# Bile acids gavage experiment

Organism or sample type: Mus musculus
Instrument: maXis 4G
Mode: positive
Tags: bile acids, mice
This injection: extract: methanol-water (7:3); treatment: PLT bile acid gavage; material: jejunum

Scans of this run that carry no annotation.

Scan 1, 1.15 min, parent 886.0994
MAIN PEAKS: m/z 265.0796,644.0123
OTHER PEAKS: m/z 149.0330,266.0805,310.1259,645.0142

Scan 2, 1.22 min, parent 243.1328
MAIN PEAKS: m/z 110.0271,127.0521
OTHER PEAKS: m/z 82.9612,84.0506,99.9552,109.0443,117.0596,120.0843,128.0557,171.0683,176.0094,190.9656,198.0520,219.0321

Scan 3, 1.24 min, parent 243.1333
MAIN PEAKS: m/z 110.0267,127.0520
OTHER PEAKS: m/z 83.0671,84.0525,91.0574,93.0509,100.0522,109.0490,109.0809,110.0733,116.0636,124.1139,128.9925,219.0323

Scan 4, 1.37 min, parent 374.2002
MAIN PEAKS: m/z 86.1042,201.1242
OTHER PEAKS: m/z 129.1049,143.1232,147.1140,148.0621,155.1218,156.1078,172.0721,183.1169,195.0777,232.0210,244.1233,254.1621

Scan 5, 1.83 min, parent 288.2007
MAIN PEAKS: m/z 112.0547,136.0642,175.1194
OTHER PEAKS: m/z 86.1016,95.0272,114.0977,116.0735,119.0395,130.0674,131.0807,159.0116,169.0667,176.0178,264.9178

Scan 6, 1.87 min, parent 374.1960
MAIN PEAKS: m/z 86.1023,102.0602,129.1049,130.0895,145.0653,147.1156,185.1666,187.0722,226.1177,262.1385
OTHER PEAKS: m/z 84.0862,209.0938,244.1263,274.1028

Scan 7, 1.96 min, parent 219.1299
MAIN PEAKS: m/z 110.0743,156.0787
OTHER PEAKS: m/z 81.0418,83.0672,84.0861,86.1033,91.0593,95.0645,111.0779,132.1032,157.0808,160.0704,162.1042,207.1255

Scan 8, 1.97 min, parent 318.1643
MAIN PEAKS: m/z 130.0680,132.0833,142.0672,144.0843,159.0925
OTHER PEAKS: m/z 84.0519,102.0608,115.0574,141.0669,156.0753,159.0703,160.0775,170.0588,203.0993

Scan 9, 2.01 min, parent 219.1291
MAIN PEAKS: m/z 110.0754,156.0787
OTHER PEAKS: m/z 83.0649,86.1017,93.0504,95.0656,111.0783,136.0603,157.0800,162.1006

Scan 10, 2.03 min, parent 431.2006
MAIN PEAKS: m/z 129.1038,136.0643,147.0797,185.0610,185.1661,213.1619,215.1384,218.1121,261.1590
OTHER PEAKS: m/z 201.1233,230.0762,243.1313,244.1290,245.0826

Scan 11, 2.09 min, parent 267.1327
MAIN PEAKS: m/z 120.0845
OTHER PEAKS: m/z 84.0886,91.0600,93.0493,103.0585,110.0729,111.0808,121.0870,128.0481,130.0917,146.0663,156.0853,164.0223,176.0261

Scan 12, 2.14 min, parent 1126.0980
MAIN PEAKS: m/z 188.0722,205.0977
OTHER PEAKS: m/z 146.0626,189.0733,206.1017,922.0115,923.0062

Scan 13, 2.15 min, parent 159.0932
MAIN PEAKS: m/z 115.0586,117.0599,130.0691,131.0756
OTHER PEAKS: m/z 77.0436,89.0439,90.0498,103.0590,115.0237,116.0536,118.0653,133.0895,143.0658,157.0783

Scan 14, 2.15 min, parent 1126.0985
MAIN PEAKS: m/z 188.0717,205.0977
OTHER PEAKS: m/z 146.0629,189.0753,206.1014,922.0135,923.0107

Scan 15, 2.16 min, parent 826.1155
MAIN PEAKS: m/z 188.0715,622.0300
OTHER PEAKS: m/z 189.0755,205.0991,206.0996,227.0769,623.0338,687.8287

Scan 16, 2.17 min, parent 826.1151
MAIN PEAKS: m/z 188.0718,205.0981,622.0277
OTHER PEAKS: m/z 146.0603,189.0762,203.0543,206.1020,227.0804,374.1151,623.0366

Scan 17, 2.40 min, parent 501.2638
MAIN PEAKS: m/z 187.1079,217.1162
OTHER PEAKS: m/z 141.1051,157.1004,188.0718,188.1087,201.0882,201.1263,227.1044,228.1394,244.0953,244.1312,274.1385,300.1574

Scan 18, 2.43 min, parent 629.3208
MAIN PEAKS: m/z 217.1189,243.1089,413.2094
OTHER PEAKS: m/z 136.0647,143.1219,171.1134,172.0763,197.1305,297.1187,314.1762,342.1786,385.2196,396.1849,414.2137

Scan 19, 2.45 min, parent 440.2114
MAIN PEAKS: m/z 110.0752,143.1202,171.1153,199.1087,217.1184,227.1021,267.1084,355.1592,356.1442,396.1506,424.1440
OTHER PEAKS: m/z 221.1032,354.1729,378.1397

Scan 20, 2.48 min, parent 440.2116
MAIN PEAKS: m/z 110.0749,136.0652,143.1198,156.0800,171.1137,217.1185,227.1047,267.1082,356.1440,396.1477
OTHER PEAKS: m/z 120.0851,152.0587,216.0889,424.1467

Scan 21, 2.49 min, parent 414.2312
MAIN PEAKS: m/z 129.1048,215.1399
OTHER PEAKS: m/z 84.0487,110.0727,129.0674,130.0543,136.0629,141.1040,155.0824,169.1369,213.0873,216.1391,226.1181,244.1288

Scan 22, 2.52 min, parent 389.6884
MAIN PEAKS: m/z 102.0589,110.0752,130.0900,143.1198,159.0775,175.1105,187.0725,215.1392,230.1383,231.0959,267.1083,307.1636,355.1852,378.1370

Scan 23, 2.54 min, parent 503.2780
MAIN PEAKS: m/z 86.1015,110.0767,133.0650,136.0664,143.1194,171.1150,187.1080,201.1248,212.1030,217.0825,234.1116
OTHER PEAKS: m/z 152.0588,173.1293,197.1305

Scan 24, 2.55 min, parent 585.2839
MAIN PEAKS: m/z 127.0895,155.0838,252.1340
OTHER PEAKS: m/z 112.0534,136.0649,152.0579,156.0843,169.1345,187.1114,197.1284,323.2055,351.2004,431.2122,585.2828

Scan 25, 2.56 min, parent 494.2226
MAIN PEAKS: m/z 86.1000,110.0731,120.0830,129.1030,130.0537,136.0756,147.0785,157.0639,173.0916,217.0807,228.0968,294.1512
OTHER PEAKS: m/z 116.0751,156.0774

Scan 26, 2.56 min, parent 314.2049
MAIN PEAKS: m/z 110.0761,157.0992,175.1204,215.1403,229.1547
OTHER PEAKS: m/z 84.0856,86.1021,112.0883,116.0741,129.1060,136.0780,143.1203,185.0931,216.1432

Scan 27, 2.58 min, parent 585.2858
MAIN PEAKS: m/z 127.0891,136.0627,155.0842,187.1097,252.1324
OTHER PEAKS: m/z 112.0540,152.0585,156.0841,173.0934,216.0907,243.1100,323.2025,351.2008,413.2122

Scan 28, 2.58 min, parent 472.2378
MAIN PEAKS: m/z 155.0842
OTHER PEAKS: m/z 127.0901,129.1053,156.0835,173.1289,182.0949,183.1126,201.1234,203.1041,205.0830,215.1357,229.1185,240.1717,268.1700

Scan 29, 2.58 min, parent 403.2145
MAIN PEAKS: m/z 86.1020,102.0596,129.1040,141.0685,143.1195,159.0786,173.0938,185.0919,185.1657,187.0720,191.1029,196.0618,199.1080,201.1243

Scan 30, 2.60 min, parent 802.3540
MAIN PEAKS: m/z 213.0875,243.1090,326.1682,343.1980,442.1558,454.2263,459.1807,477.1932,568.2687,622.0308,802.3575
OTHER PEAKS: m/z 185.0935,460.1673,669.3151

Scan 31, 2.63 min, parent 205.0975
MAIN PEAKS: m/z 91.0577,115.0582,117.0612,118.0684,130.0695,142.0679,143.0758,146.0624
OTHER PEAKS: m/z 89.0452,103.0606,116.0608,119.0739,132.0841,144.0826

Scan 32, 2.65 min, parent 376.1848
MAIN PEAKS: m/z 84.0493,86.1014,102.0605,104.0577,110.0765,129.1073,136.0784,150.0634,167.0817,173.1305,201.1237,213.0871,233.1275,279.1334

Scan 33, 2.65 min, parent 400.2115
MAIN PEAKS: m/z 86.1010,110.0764,116.0725,129.1043,143.1205,195.0745,196.0613
OTHER PEAKS: m/z 84.0861,100.0798,147.1163,159.0797,171.0802,187.1083,187.1462

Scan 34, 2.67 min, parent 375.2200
MAIN PEAKS: m/z 86.1023,116.0732,129.1056,136.0785,143.1198,147.1140,171.1131,173.1299,201.1259,205.1183,233.1296,279.1335
OTHER PEAKS: m/z 159.1150,185.1669

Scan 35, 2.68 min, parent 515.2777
MAIN PEAKS: m/z 143.1212,157.1351,171.0774,185.1291,187.1101,195.0790,196.0606,197.1311,198.0879,213.0871,216.0977,227.1012,229.0954,244.1288

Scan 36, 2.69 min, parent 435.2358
MAIN PEAKS: m/z 187.1085,203.1040,231.0979,244.1655
OTHER PEAKS: m/z 140.0734,147.1146,168.0670,173.0943,185.0932,204.1068,211.1459,325.1866,358.2071,396.2207

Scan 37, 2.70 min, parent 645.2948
MAIN PEAKS: m/z 253.1280,642.2508,643.2529
OTHER PEAKS: m/z 156.0777,213.0895,215.1401,235.1184,243.1338,244.1293,254.1290,514.2462,624.2482,643.3920,645.3016

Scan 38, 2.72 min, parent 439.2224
MAIN PEAKS: m/z 110.0754,143.1207,171.1150,215.1396,227.1037,267.1076,354.1718,356.1435,396.1499
OTHER PEAKS: m/z 199.1080,221.1041,352.1963,354.6739,424.1452

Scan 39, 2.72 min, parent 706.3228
MAIN PEAKS: m/z 215.1395,243.1342,244.0926,270.1063,288.1204,327.1291,344.1807,345.1393,456.1696,474.1829,475.1881,569.2530,587.2645,706.3259

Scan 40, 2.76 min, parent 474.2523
MAIN PEAKS: m/z 86.1018,102.0593,152.0734,173.0931,187.1086,198.0763,199.0726,215.1034,215.1394,229.1546,243.1349,280.1262
OTHER PEAKS: m/z 129.1056,209.0569

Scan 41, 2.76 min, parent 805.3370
MAIN PEAKS: m/z 129.1048,244.1308,433.1756,805.3386
OTHER PEAKS: m/z 136.0606,221.0942,226.1200,246.1125,355.1605,373.1660,561.2616,585.2490,640.2961,803.3989

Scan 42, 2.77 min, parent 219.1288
MAIN PEAKS: m/z 110.0757,144.0825,156.0791
OTHER PEAKS: m/z 83.0659,86.1022,93.0508,111.0749,115.0599,117.0755,130.0669,143.0764,145.0854,162.1062,171.0922

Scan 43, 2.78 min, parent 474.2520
MAIN PEAKS: m/z 86.1023,143.1201,155.0829,173.0951,183.1144,187.1100,201.1217,215.1393,229.1193,229.1554
OTHER PEAKS: m/z 198.0814,199.0689,200.1396,243.1324

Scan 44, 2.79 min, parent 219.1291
MAIN PEAKS: m/z 110.0751,144.0831,156.0795
OTHER PEAKS: m/z 84.0859,86.1013,91.0588,93.0503,95.0656,111.0746,136.0768,143.0757,145.0852,162.1088,178.0627

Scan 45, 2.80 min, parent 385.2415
MAIN PEAKS: m/z 183.1503
OTHER PEAKS: m/z 86.1009,110.0752,116.0734,136.0792,141.1049,143.1202,169.0995,173.1284,175.1093,184.1535,185.1659,211.1451,213.1594

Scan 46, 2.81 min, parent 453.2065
MAIN PEAKS: m/z 120.0840,177.1035,205.0982,284.1583,343.2077
OTHER PEAKS: m/z 116.0734,136.0759,156.0801,175.1210,187.1076,201.1239,255.1454,272.1750,451.2248

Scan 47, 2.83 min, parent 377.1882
MAIN PEAKS: m/z 112.0797,120.0853,142.0888,196.0971,214.1076,232.1179,279.1344,341.1649
OTHER PEAKS: m/z 84.0865,110.0728,116.0755,178.0901,215.1425,257.1519

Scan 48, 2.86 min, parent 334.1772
MAIN PEAKS: m/z 86.1014,110.0748,120.0836,132.0841,157.1350
OTHER PEAKS: m/z 84.0494,129.1023,133.0362,148.0828,150.0665,159.0952,170.0645,188.0755,225.1066

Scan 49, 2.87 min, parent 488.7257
MAIN PEAKS: m/z 120.0841,276.1335,343.2072
OTHER PEAKS: m/z 121.0874,129.0687,175.1191,177.1036,191.1195,205.0976,215.1420,219.1131,255.1450,272.1698,458.2328

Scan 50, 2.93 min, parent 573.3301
MAIN PEAKS: m/z 175.1207,185.1667,201.1227,215.1405,229.1206,229.1531,573.3312
OTHER PEAKS: m/z 86.1025,129.1048,155.0850,173.1312,185.0923,213.1608,259.1363

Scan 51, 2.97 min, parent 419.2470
MAIN PEAKS: m/z 116.0741,143.0836,161.0944,171.0779,173.1306,189.0889
OTHER PEAKS: m/z 86.1016,98.0641,129.1067,155.1195,183.1131,201.1249,231.1732,270.1461

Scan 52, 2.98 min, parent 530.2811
MAIN PEAKS: m/z 203.1030,229.1550,231.0978
OTHER PEAKS: m/z 129.1060,141.1061,143.1202,169.1012,185.0938,186.0903,187.1086,201.1234,230.1586,232.1017,300.1917

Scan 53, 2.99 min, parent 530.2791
MAIN PEAKS: m/z 203.1030,229.1543,231.0970
OTHER PEAKS: m/z 129.1041,141.1063,169.0976,183.1509,187.1082,197.1287,214.1543,215.1422,230.1582,300.1917,302.1327

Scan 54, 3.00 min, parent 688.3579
MAIN PEAKS: m/z 133.0625,215.1364,228.1374,229.1532,243.1312,300.1265,314.1790,342.1769,357.1743,371.1989,541.3004,551.2919,569.3015,688.3596

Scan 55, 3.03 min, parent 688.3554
MAIN PEAKS: m/z 215.1359,227.1019,229.1551,244.1671,300.1539,314.1797
OTHER PEAKS: m/z 201.1246,243.1170,243.1302,244.1291,258.1069,343.1952,356.1446,487.2425

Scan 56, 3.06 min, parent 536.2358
MAIN PEAKS: m/z 136.0778,141.0688,201.1243,256.0934,274.1024
OTHER PEAKS: m/z 86.1012,110.0739,129.1047,131.0847,150.0603,173.1279,202.1263,217.0849,257.0950

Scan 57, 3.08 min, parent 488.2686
MAIN PEAKS: m/z 86.1011,110.0766,120.0844,155.0843,157.0980,175.1184,185.1307,197.1289,211.1122,215.1386,228.1325,230.1382,243.1334,244.0888

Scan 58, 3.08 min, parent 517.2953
MAIN PEAKS: m/z 129.1049,130.0514,141.0681,171.1142,173.1292,183.1512,186.0871,187.1065,197.1294,198.0899,201.1265,213.0881,215.1395,269.1279

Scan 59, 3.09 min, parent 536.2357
MAIN PEAKS: m/z 86.1019,129.1048,136.0766,141.0671,147.0803,187.1074,188.1068,199.0735,201.1234,216.0964,237.1253,256.0911
OTHER PEAKS: m/z 113.0743,231.0984

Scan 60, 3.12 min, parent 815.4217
MAIN PEAKS: m/z 286.1366,329.1446,357.1739,371.1889,442.2304,470.2603,541.2926,638.3116,655.3364,726.3741,815.4183
OTHER PEAKS: m/z 275.1323,542.3060,610.3146

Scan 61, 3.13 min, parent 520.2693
MAIN PEAKS: m/z 120.0848,129.1058,136.0784,181.1009,229.1544
OTHER PEAKS: m/z 84.0864,86.0986,173.0915,173.1308,187.1069,195.0813,201.1244,217.1203,231.1171

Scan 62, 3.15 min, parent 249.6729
MAIN PEAKS: m/z 110.0748,116.0751,158.0934,175.1207
OTHER PEAKS: m/z 84.0850,86.1008,112.0903,120.0860,130.0997,140.0843,156.0790,194.1285,195.1112,213.1274

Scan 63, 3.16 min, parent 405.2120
MAIN PEAKS: m/z 86.1030,110.0762,129.1048,141.1025,143.1186,159.0911,171.1162,201.1224
OTHER PEAKS: m/z 84.0871,120.0839,130.0677,136.0772,170.0611,213.0929

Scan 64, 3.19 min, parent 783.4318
MAIN PEAKS: m/z 183.1494,211.1433,257.1253,450.2377,527.3190,528.3210,783.4303
OTHER PEAKS: m/z 239.1168,240.0966,317.1799,324.2277,422.2417,580.3416,765.4214

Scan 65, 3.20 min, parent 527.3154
MAIN PEAKS: m/z 183.1507,211.1456
OTHER PEAKS: m/z 86.0999,110.0758,129.1050,143.1191,147.0809,171.1152,184.1548,204.0986,215.1402,229.1557,317.1825,527.3167

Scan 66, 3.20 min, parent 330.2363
MAIN PEAKS: m/z 110.0744,120.0838,136.0773
OTHER PEAKS: m/z 84.0852,86.1035,91.0590,119.0516,129.1062,130.0711,137.0809,147.1184,156.0752,166.0878,175.1205

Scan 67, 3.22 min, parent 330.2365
MAIN PEAKS: m/z 84.0860,86.1017,110.0760,120.0843,129.1071,136.0790,175.1197
OTHER PEAKS: m/z 91.0590,102.0565,128.1096,132.0828,137.0802,195.0892,209.0944

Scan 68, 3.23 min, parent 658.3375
MAIN PEAKS: m/z 86.1015,110.0761,215.1380,227.1046,295.1019,313.1111,340.1859,459.2444
OTHER PEAKS: m/z 129.1058,156.0783,187.1091,229.1544,244.1315,416.2083

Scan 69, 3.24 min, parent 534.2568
MAIN PEAKS: m/z 86.1021,127.0906,129.1060,159.0936,173.1295,175.0916,187.1086,201.1255,203.0872,204.1359,215.1014,247.0731,318.1103
OTHER PEAKS: m/z 147.1144

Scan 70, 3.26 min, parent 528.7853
MAIN PEAKS: m/z 129.1056,187.1087,215.1384,229.1554,230.0770,230.1514,343.1626
OTHER PEAKS: m/z 201.1242,202.0815,211.1454,272.1607,299.1667,315.1997,416.2510

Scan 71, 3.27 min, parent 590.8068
MAIN PEAKS: m/z 86.1023,200.1052,215.1395,229.1159,230.1190,233.1288,261.1265,272.1245,299.1687,358.1567,472.2101,490.2265,588.3248,590.8091

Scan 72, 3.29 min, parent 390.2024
MAIN PEAKS: m/z 84.0861,86.1037,110.0758,120.0856,129.1053,130.0891,143.1207,147.1158,156.0766,188.0756,201.1264,233.0975,234.1433,321.1765

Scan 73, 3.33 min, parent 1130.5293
MAIN PEAKS: m/z 628.2961,1130.5333
OTHER PEAKS: m/z 529.2400,602.3209,603.3074,611.2676,629.3173,630.2874,631.3384,685.3167,871.3876,942.4125,1055.4973,1056.4865

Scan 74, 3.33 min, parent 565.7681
MAIN PEAKS: m/z 86.1018,102.0600,110.0746,171.1152,187.0727,189.1273,201.1237,214.1227,244.1269,279.1336,409.0901,469.1099
OTHER PEAKS: m/z 235.1112,529.1381

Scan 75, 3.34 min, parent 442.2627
MAIN PEAKS: m/z 86.1011,110.0743,116.0751,120.0841,129.1042,143.1181,155.0842,156.0797,186.1254,201.1244,214.1210,215.1410,229.1562,230.1373

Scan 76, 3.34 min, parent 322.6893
MAIN PEAKS: m/z 86.1014,110.0762,116.0727,120.0851,129.1043,130.0923,136.0771,156.0775,158.0945,175.1191,185.1044,201.1245,215.1134,303.1767

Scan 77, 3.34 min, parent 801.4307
MAIN PEAKS: m/z 203.1035,274.1369,286.1761,397.2094,415.2180,468.2424,486.2527,528.2974,581.3293,599.3406,600.3387
OTHER PEAKS: m/z 215.1378,314.1700,571.3425

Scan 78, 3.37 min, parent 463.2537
MAIN PEAKS: m/z 86.1003,110.0759,120.0843,129.1045,136.0776,143.1211,173.1316,183.1135,187.1445,201.1248,263.1393
OTHER PEAKS: m/z 188.0734,217.1241,221.1350

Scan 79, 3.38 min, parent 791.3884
MAIN PEAKS: m/z 183.1503,211.1444,368.1420,374.2056,578.2820,579.2840
OTHER PEAKS: m/z 177.0586,186.1264,212.1492,214.1169,293.1150,311.1707,503.2451,791.3997

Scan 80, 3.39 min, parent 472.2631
MAIN PEAKS: m/z 86.1003,129.1049,136.0786,173.1290,183.1539,187.1109,200.1405,201.1241,215.1397,220.0978,229.1547,230.1107,230.1555,308.1998

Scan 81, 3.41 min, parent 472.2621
MAIN PEAKS: m/z 156.0777,187.1452,197.1313,201.1281,212.1041,215.1395,220.0976,229.1544,230.1140,245.1848,297.1925,308.1953,315.2027,325.1876

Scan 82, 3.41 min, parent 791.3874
MAIN PEAKS: m/z 183.1526,211.1456,368.1432,503.2483,578.2794,579.2742
OTHER PEAKS: m/z 136.0653,186.1250,230.1109,293.1116,311.1710,374.2022,424.2513,578.2341

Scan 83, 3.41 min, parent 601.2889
MAIN PEAKS: m/z 201.1236,229.1191,397.2052,486.2527,599.3391
OTHER PEAKS: m/z 86.1016,129.1057,156.0790,173.0947,215.1432,244.1355,245.1069,330.1649,510.2911

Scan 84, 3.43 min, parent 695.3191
MAIN PEAKS: m/z 175.1074,201.1288,203.1026,215.1371,229.1537,252.1317,260.1232,342.1691,345.2116,351.2050,373.2074,472.2733,567.2755,693.3457

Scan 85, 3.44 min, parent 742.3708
MAIN PEAKS: m/z 129.1046,156.0802,213.1217,229.1556,742.3696
OTHER PEAKS: m/z 171.1156,201.1225,244.1333,258.1409,269.1599,300.1579,459.2230,474.2183,740.3164

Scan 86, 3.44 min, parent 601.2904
MAIN PEAKS: m/z 152.0578,201.1250,215.1396,229.1208,229.1560,243.1353,244.1297,245.1156,330.1644,387.2278,397.2045,486.2577,599.3419
OTHER PEAKS: m/z 286.1433

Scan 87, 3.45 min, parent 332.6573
MAIN PEAKS: m/z 86.1017,110.0744,129.1041,136.0786,156.0793,173.1306
OTHER PEAKS: m/z 84.0857,120.0849,137.0814,174.1328,175.1171,192.1031,235.1196,253.1289

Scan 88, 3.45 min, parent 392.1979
MAIN PEAKS: m/z 110.0742,120.0835,129.1040,136.0781,143.1233,147.1171,156.0782,173.1309,187.1101,188.0709,205.0971,252.1087,269.1617,366.1800

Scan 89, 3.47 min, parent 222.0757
MAIN PEAKS: m/z 116.0531,134.0635,144.0465,162.0572
OTHER PEAKS: m/z 89.0426,91.0591,92.0528,106.0693,107.0536,117.0562,133.0552,145.0468,148.0415,163.0590

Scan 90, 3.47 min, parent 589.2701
MAIN PEAKS: m/z 157.1356,185.1309,201.1262,229.1565
OTHER PEAKS: m/z 86.1021,185.1648,189.1213,213.1607,215.1392,229.1164,243.1368,284.1917,357.1772,587.3282

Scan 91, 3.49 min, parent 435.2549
MAIN PEAKS: m/z 86.1017,120.0841,129.1066,156.0795,185.1663,199.1099,204.1340,227.1039,318.1753,340.1874
OTHER PEAKS: m/z 147.1149,155.0843,201.1239,431.2604
